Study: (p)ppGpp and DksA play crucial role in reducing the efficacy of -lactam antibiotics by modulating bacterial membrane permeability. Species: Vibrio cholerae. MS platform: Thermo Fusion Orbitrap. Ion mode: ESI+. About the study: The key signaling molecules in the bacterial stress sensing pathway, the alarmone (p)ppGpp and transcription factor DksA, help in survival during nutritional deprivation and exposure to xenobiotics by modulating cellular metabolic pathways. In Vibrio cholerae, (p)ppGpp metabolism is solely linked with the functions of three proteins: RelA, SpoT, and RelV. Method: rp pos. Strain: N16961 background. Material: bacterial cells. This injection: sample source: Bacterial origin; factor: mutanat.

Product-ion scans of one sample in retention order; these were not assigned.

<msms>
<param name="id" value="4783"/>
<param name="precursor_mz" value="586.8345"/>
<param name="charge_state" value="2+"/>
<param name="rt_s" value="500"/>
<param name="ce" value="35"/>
<mzs>89.0602 393.2107 133.0866 578.3232 481.2647 261.1320 305.1584 349.1850 437.2383 87.0445 177.1126 979.5474 1110.0134 1173.0695 185.3657 217.1051 73.0288 913.1385 191.2099 76.6342 111.0445 66.3747 163.4438 912.2751 50.4242 70.1977 63.5083 54.7666</mzs>
<intensities>100 55 54 42 35 32 30 29 27 22 16 14 13 12 12 12 12 11 11 11 11 10 10 10 10 10 10 9</intensities>
</msms>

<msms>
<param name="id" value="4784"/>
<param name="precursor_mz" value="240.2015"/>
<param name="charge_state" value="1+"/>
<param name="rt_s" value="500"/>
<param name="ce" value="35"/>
<mzs>240.2026 212.1599 64.9616 90.8644</mzs>
<intensities>100 65 64 52</intensities>
</msms>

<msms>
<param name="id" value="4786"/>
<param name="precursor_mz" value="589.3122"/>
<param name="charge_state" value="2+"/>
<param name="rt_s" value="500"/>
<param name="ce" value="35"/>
<mzs>589.3140 89.0601 133.0864 177.1124 87.0443 195.1235 155.0707 199.0978 525.9510 95.0490 73.0286 243.1238 111.0442 517.9890 129.1313 151.0967 383.2147 286.2591 1167.1354 452.9265 68.3268 119.4065 182.8503 527.9682 160.8714 55.1918 495.4176 52.8702 291.2404 173.2126 150.9467 108.1100</mzs>
<intensities>100 24 14 5 5 2 2 2 2 2 1 1 1 1 1 1 1 1 1 1 1 1 1 1 1 1 1 1 1 1 1 1</intensities>
</msms>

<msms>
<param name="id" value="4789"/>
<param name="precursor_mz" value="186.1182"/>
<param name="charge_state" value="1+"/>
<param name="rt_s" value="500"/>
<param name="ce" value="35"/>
<mzs>123.1174 107.0861 126.9316 93.0704 77.0537</mzs>
<intensities>100 65 57 56 51</intensities>
</msms>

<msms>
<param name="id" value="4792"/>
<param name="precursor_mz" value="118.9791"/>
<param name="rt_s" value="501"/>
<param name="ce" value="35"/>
<mzs>95.8873 102.8643 94.8628 75.0261 63.0098 86.0734</mzs>
<intensities>100 98 89 84 83 83</intensities>
</msms>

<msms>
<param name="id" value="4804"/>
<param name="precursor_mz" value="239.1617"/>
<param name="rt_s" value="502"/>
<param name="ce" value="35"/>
<mzs>239.1627 173.5495 77.3424 113.7966 71.5361 108.0860 81.1867 156.3310 56.4243</mzs>
<intensities>100 47 24 23 23 22 21 21 21</intensities>
</msms>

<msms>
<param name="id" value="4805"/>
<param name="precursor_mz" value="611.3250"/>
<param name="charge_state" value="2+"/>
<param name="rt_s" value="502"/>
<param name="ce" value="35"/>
<mzs>611.3278 89.0602 133.0865 87.0445 177.1126 155.0708 221.1383 95.0494 73.0286 199.0966 1023.7635 330.7824 331.1760 218.5984 202.7140 128.6811 239.1502 57.7398 140.3409 98.8581 371.2292 100.3960 329.9883 74.4748 85.2861 137.0596 54.0892</mzs>
<intensities>100 26 18 6 4 2 2 2 2 2 2 1 1 1 1 1 1 1 1 1 1 1 1 1 1 1 1</intensities>
</msms>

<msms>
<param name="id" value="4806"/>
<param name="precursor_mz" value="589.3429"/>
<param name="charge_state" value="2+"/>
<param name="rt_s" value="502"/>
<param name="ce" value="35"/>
<mzs>89.0602 133.0864 87.0442 177.1130 95.0496 107.9672 827.1534 504.7408 181.5087 79.8359 155.0711 217.6770 143.7933 111.0443 118.9084 1023.8254 162.5325 219.0826 330.4547 105.8902 531.8381 121.1853 374.4467 64.5140 65.4192 64.1736 56.7737</mzs>
<intensities>100 63 22 12 8 8 8 8 7 7 7 7 7 7 7 7 7 7 6 6 6 6 6 6 6 6 5</intensities>
</msms>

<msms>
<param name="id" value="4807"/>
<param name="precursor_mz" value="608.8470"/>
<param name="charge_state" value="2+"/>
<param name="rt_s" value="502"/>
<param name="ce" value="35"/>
<mzs>89.0602 133.0864 481.2632 437.2383 393.2110 261.1319 87.0444 305.1583 349.1840 600.3385 177.1129 525.2892 217.1058 287.1500 149.7265 556.3077 243.3941 109.8670 636.1369 115.6414 84.2149 581.4779 339.4684 68.1301 230.0454 238.6348 106.5609</mzs>
<intensities>100 57 52 45 39 35 34 32 32 29 24 21 20 18 13 13 13 13 13 13 13 12 12 12 12 12 12</intensities>
</msms>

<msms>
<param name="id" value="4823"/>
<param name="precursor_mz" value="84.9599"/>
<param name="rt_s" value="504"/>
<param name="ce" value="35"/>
<mzs>57.4465 74.0896</mzs>
<intensities>100 84</intensities>
</msms>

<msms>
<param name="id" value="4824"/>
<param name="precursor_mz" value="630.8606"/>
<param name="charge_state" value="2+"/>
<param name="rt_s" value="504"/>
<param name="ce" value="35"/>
<mzs>89.0601 133.0866 481.2640 393.2108 437.2368 622.3514 349.1838 261.1317 525.2918 87.0443 305.1588 177.1124 622.8511 217.1058 560.5402 269.8216 556.4371 58.6236 1063.1776 168.5221 609.3098 296.6662 61.2331 840.3670 99.7151 83.3368 82.3948 278.4769 74.8596 76.3882 256.2374 131.2730 60.1135 59.4716</mzs>
<intensities>100 69 40 40 39 37 32 29 25 24 24 16 14 14 13 13 13 13 13 12 12 12 11 11 11 11 11 10 10 10 10 10 10 9</intensities>
</msms>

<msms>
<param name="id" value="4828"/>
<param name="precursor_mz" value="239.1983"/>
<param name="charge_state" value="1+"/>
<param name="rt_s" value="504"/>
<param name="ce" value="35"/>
<mzs>239.1988 81.0703 138.9881 53.0044 77.0518</mzs>
<intensities>100 8 7 7 7</intensities>
</msms>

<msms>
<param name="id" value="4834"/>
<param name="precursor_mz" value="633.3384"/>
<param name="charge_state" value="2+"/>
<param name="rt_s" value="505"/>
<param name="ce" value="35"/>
<mzs>633.3407 89.0602 133.0864 87.0443 177.1124 73.0287 327.2022 155.0708 331.1754 806.6931 58.2291 689.3661 111.0440 319.8070 63.9374 239.1502 80.1421 492.7646 1193.9390 76.5856 56.0687 161.8551 189.3378 53.3062 647.5309 150.7379 197.1108 147.5665 56.3093 55.8220</mzs>
<intensities>100 34 18 7 4 3 2 2 2 2 2 2 2 2 2 2 2 2 2 2 2 2 2 2 2 2 2 2 2 2</intensities>
</msms>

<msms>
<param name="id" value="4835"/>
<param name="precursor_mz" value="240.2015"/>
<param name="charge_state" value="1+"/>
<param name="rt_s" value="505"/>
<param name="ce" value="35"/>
<mzs>240.2023 81.6133 113.6292 135.5938 53.8802 76.4376 65.3673 74.4245</mzs>
<intensities>100 54 53 50 46 43 43 40</intensities>
</msms>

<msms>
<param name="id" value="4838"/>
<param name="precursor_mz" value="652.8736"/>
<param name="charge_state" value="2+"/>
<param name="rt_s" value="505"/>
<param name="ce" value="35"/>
<mzs>89.0601 133.0863 481.2636 349.1848 393.2109 305.1586 437.2379 87.0443 644.3657 261.1324 525.2917 177.1124 685.7520 103.8513 1232.1736 93.2978 439.0175 511.2387 90.9545 50.4101 88.4516 522.8038 93.2536 182.0438 92.0979 78.8561 72.6110 59.4333</mzs>
<intensities>100 68 36 36 33 33 32 31 25 25 24 14 13 13 12 12 11 11 11 11 10 10 10 10 9 9 9 8</intensities>
</msms>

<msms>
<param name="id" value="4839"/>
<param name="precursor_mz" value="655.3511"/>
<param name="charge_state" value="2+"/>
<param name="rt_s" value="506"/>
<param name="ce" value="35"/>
<mzs>655.3539 89.0602 133.0864 87.0443 177.1129 155.0702 331.1763 283.1756 73.0287 239.1488 199.0964 404.0803 111.0445 140.8084 935.5129 691.5165 272.8373 137.0598 1065.1595 178.9301 194.8234 660.4690 505.8015 118.3816 76.7557 69.1310 83.8827 89.0990 62.0424</mzs>
<intensities>100 31 19 5 5 3 3 2 2 2 2 2 2 2 2 2 2 2 2 2 2 2 2 1 1 1 1 1 1</intensities>
</msms>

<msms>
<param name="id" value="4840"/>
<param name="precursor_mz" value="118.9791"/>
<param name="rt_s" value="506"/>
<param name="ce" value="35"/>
<mzs>87.0808 50.3815 58.4175 59.2669 66.4240 58.4192 66.4562 68.4079 52.9985 56.8490 90.1950 82.4672 52.9030 50.7884 99.5777 72.8377 99.7535</mzs>
<intensities>100 94 94 93 93 90 88 87 85 84 84 82 81 79 79 75 74</intensities>
</msms>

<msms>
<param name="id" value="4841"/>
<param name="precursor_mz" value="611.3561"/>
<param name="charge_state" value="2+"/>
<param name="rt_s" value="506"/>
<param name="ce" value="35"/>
<mzs>89.0602 133.0866 87.0444 177.1127 52.8885 106.0674 73.0288 426.5109 88.5296 932.0746 528.6600 111.0443 72.7087 63.6313 332.3521 658.4297 95.0491 74.0785 191.3560 146.2247 1039.5106 65.6758 124.8717 150.9544 123.2782 92.6077 65.6219 142.8224 63.8898 160.3513 103.5061</mzs>
<intensities>100 54 23 15 13 12 12 11 11 11 11 11 11 11 11 11 10 10 10 10 10 10 9 9 9 9 9 9 9 9 8</intensities>
</msms>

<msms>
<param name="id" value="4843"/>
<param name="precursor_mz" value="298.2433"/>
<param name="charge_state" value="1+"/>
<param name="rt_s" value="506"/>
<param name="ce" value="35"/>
<mzs>298.2444 149.9971 221.9775 152.0877 149.9787 150.0061</mzs>
<intensities>100 7 6 6 5 5</intensities>
</msms>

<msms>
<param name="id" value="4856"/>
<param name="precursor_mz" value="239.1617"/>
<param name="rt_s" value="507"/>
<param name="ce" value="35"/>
<mzs>239.1624 190.2365 136.9965 97.0458 155.8925 225.9516</mzs>
<intensities>100 23 22 20 19 18</intensities>
</msms>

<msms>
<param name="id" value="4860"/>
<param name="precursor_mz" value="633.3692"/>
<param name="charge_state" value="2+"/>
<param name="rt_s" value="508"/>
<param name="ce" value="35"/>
<mzs>89.0601 133.0864 173.5458 87.0443 149.9826 177.1126 349.2376 529.3806 765.4705 609.6733 149.9650 265.8352 230.9684 74.3776 109.1521 98.7812 149.9996 150.0090 586.2145 217.2927 256.8816 98.7484 150.0177 93.6632 116.3597 99.2118</mzs>
<intensities>100 47 26 19 15 13 12 11 10 10 10 10 10 10 10 10 10 10 9 9 9 9 9 8 8 8</intensities>
</msms>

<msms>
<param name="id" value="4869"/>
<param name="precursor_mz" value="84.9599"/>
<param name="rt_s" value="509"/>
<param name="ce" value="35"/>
<mzs>56.9650 52.8473 55.9254 72.8263</mzs>
<intensities>100 77 77 74</intensities>
</msms>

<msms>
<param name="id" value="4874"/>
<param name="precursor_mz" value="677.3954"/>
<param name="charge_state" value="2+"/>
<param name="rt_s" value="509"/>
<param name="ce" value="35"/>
<mzs>89.0601 133.0864 87.0443 177.1127 90.6120 57.5063 503.7948 561.2086 976.2512 450.5299 101.4340 262.1019 264.8231 841.2346 54.5607 919.6556 99.2480 297.9456 54.7565</mzs>
<intensities>100 57 25 25 9 9 9 9 9 9 8 8 8 8 8 8 8 8 7</intensities>
</msms>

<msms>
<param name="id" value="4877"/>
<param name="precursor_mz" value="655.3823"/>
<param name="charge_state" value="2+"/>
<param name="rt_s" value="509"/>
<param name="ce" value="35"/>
<mzs>89.0602 133.0864 87.0444 149.9995 177.1129 149.9814 150.7666 406.3417 364.0977 325.6734 66.1194 367.3549 170.6957 173.9632 184.4060 662.0435 331.8420 603.9559 402.4475 250.9790 666.1055 76.4489 177.6773 161.8007 64.4748 118.8400 52.5410 50.6970 88.1239 85.1772</mzs>
<intensities>100 52 24 19 18 17 15 15 15 15 14 14 13 13 13 13 13 13 13 12 12 12 12 12 11 11 11 11 11 11</intensities>
</msms>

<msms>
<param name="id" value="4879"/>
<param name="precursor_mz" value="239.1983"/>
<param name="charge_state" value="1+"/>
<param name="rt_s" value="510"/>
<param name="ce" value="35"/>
<mzs>239.1990 127.0758 80.9482 138.9614 107.1244 89.0147 138.8327 61.9858</mzs>
<intensities>100 12 7 7 6 6 6 6</intensities>
</msms>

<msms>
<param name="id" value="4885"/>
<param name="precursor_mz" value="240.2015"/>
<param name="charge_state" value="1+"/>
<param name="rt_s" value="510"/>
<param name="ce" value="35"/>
<mzs>240.2024 114.0825 203.1617 139.8897 71.9900 221.0333 54.8986</mzs>
<intensities>100 55 50 48 48 46 41</intensities>
</msms>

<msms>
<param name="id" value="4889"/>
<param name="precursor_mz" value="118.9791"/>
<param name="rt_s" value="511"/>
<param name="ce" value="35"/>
<mzs>72.0812 90.9768 61.0812 98.9191</mzs>
<intensities>100 78 77 69</intensities>
</msms>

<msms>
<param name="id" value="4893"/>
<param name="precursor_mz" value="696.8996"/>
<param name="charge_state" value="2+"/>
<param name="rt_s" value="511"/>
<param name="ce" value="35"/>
<mzs>89.0599 173.5470 437.2389 133.0867 349.1851 525.2872 204.3564 96.4226 117.5067 305.1587 1108.9465 59.0163 713.5231 137.7700 847.8182 222.9140 210.7421 115.5630 99.8847 119.0329 62.1309 90.0146 236.0641 145.0938 245.5974 147.0476 53.9586 113.1903 55.9883 135.2054</mzs>
<intensities>100 100 50 46 41 40 36 31 31 31 31 31 31 30 30 29 29 29 28 27 27 27 27 27 27 26 26 26 26 26</intensities>
</msms>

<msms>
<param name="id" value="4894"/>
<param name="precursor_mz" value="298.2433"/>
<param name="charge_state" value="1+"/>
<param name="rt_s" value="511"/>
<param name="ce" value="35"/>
<mzs>298.2446 149.9814 149.9994 148.1477 287.1203 150.0085 83.9098 80.9482 108.9006</mzs>
<intensities>100 8 7 6 6 5 5 5 5</intensities>
</msms>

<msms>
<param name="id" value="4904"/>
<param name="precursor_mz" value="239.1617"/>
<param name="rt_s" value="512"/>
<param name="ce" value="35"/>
<mzs>239.1629 81.0702 99.0974 144.0143 133.8881 139.8824 130.8591 72.1026</mzs>
<intensities>100 25 19 18 18 18 17 17</intensities>
</msms>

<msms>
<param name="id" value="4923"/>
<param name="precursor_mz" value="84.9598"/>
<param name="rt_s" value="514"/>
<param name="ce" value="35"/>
<mzs>54.1848 57.4632 61.1529 52.5110 60.2097 56.2910</mzs>
<intensities>100 100 100 99 96 90</intensities>
</msms>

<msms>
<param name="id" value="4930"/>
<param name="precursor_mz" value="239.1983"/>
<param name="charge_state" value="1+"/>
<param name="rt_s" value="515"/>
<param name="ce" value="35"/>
<mzs>239.1991 67.0545 214.0728 199.0879 194.8031</mzs>
<intensities>100 9 7 6 6</intensities>
</msms>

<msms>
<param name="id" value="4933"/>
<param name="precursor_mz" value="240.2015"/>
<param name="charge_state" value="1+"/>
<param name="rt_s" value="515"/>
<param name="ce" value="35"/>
<mzs>240.2022 111.9656 229.0060 221.0136 176.0716 121.0166 119.0334 92.9286 113.1166</mzs>
<intensities>100 35 34 34 33 33 33 31 31</intensities>
</msms>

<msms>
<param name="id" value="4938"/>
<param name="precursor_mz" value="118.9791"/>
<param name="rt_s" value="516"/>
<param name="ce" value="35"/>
<mzs>104.1369 62.9099 52.0732 59.0758</mzs>
<intensities>100 98 94 94</intensities>
</msms>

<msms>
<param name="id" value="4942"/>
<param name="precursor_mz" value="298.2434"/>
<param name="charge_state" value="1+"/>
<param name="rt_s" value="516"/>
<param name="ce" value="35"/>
<mzs>298.2445 60.9893 97.8721 97.8783 70.9613 220.8180</mzs>
<intensities>100 6 6 6 6 5</intensities>
</msms>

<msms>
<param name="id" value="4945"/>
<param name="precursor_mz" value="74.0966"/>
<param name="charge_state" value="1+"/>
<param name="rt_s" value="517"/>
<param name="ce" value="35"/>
<mzs>74.0969 58.3835 65.5614 51.9526</mzs>
<intensities>100 9 9 9</intensities>
</msms>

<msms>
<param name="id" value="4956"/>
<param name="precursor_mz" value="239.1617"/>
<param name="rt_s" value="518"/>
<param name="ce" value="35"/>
<mzs>239.1629 81.0701 127.0758 57.0700 168.1996 98.0010 76.0073</mzs>
<intensities>100 27 22 19 16 14 13</intensities>
</msms>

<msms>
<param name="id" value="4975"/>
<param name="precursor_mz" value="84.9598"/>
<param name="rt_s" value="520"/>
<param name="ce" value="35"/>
<mzs>75.1587 53.5712 55.7981 57.2975 60.1486</mzs>
<intensities>100 91 87 80 78</intensities>
</msms>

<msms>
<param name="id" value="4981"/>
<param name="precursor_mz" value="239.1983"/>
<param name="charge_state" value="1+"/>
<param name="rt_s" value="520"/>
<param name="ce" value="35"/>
<mzs>239.1989 114.9216 68.8863 66.9375 127.0754 107.9233 165.1642 123.0443</mzs>
<intensities>100 10 9 8 8 8 8 7</intensities>
</msms>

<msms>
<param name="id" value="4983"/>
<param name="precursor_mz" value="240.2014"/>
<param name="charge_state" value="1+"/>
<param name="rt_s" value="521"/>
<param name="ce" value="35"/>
<mzs>240.2027 148.0482 154.1778 91.8925 192.8982</mzs>
<intensities>100 69 66 63 57</intensities>
</msms>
